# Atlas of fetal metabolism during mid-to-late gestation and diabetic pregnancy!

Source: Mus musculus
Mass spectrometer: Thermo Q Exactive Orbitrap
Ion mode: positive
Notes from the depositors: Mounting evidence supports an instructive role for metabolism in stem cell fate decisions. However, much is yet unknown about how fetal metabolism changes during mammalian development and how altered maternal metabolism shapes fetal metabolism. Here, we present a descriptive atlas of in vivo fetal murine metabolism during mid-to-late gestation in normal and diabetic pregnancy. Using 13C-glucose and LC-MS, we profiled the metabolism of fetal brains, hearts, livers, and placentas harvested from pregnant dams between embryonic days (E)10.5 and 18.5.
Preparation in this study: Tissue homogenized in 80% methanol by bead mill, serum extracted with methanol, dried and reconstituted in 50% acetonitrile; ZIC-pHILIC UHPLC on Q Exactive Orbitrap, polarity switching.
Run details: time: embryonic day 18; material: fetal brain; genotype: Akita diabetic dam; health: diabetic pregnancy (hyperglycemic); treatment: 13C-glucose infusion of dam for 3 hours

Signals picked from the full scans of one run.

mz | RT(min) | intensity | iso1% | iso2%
203.2229 | 19.06 | 3.6e3 | - | -
101.0600 | 19.06 | 3.4e3 | - | -
212.0586 | 19.12 | 3.8e4 | - | -
212.0491 | 19.12 | 8.7e3 | - | -
198.9615 | 19.12 | 7.4e3 | - | -
206.1022 | 19.12 | 4.5e3 | - | -
104.0827 | 19.12 | 3.7e3 | - | -
262.9376 | 19.18 | 6.7e3 | - | -
164.1280 | 19.18 | 4.0e3 | - | -
300.2012 | 19.18 | 3.7e3 | - | -
428.2743 | 19.18 | 3.7e3 | - | -
313.9541 | 19.23 | 4.9e3 | - | -
118.0820 | 19.23 | 3.5e3 | - | -
212.1741 | 19.30 | 3.6e4 | - | -
384.9044 | 19.30 | 6.8e3 | - | -
298.9211 | 19.30 | 4.2e3 | - | -
447.3456 | 19.30 | 3.6e3 | - | -
340.9149 | 19.35 | 1.6e4 | - | -
299.9556 | 19.35 | 5.4e3 | - | -
538.8383 | 19.35 | 5.1e3 | - | -
240.9182 | 19.35 | 3.4e3 | - | -
352.9367 | 19.41 | 4.2e3 | - | -
215.0760 | 19.41 | 3.9e3 | - | -
206.1387 | 19.41 | 3.3e3 | - | -
143.0394 | 19.47 | 1.3e5 | - | -
296.9253 | 19.47 | 2.0e4 | - | -
274.9433 | 19.47 | 1.7e4 | - | -
217.9495 | 19.47 | 7.5e3 | - | -
187.1075 | 19.47 | 3.7e3 | - | -
271.0899 | 19.47 | 3.7e3 | - | -
212.1776 | 19.53 | 5.3e4 | - | -
118.1204 | 19.53 | 7.3e3 | - | -
187.9446 | 19.53 | 6.4e3 | - | -
180.9638 | 19.53 | 4.8e3 | - | -
104.0990 | 19.53 | 4.3e3 | - | -
216.1230 | 19.53 | 4.1e3 | - | -
275.9561 | 19.53 | 3.6e3 | - | -
278.9274 | 19.59 | 4.4e3 | - | -
232.1177 | 19.59 | 4.0e3 | - | -
180.0025 | 19.65 | 9.2e3 | - | -
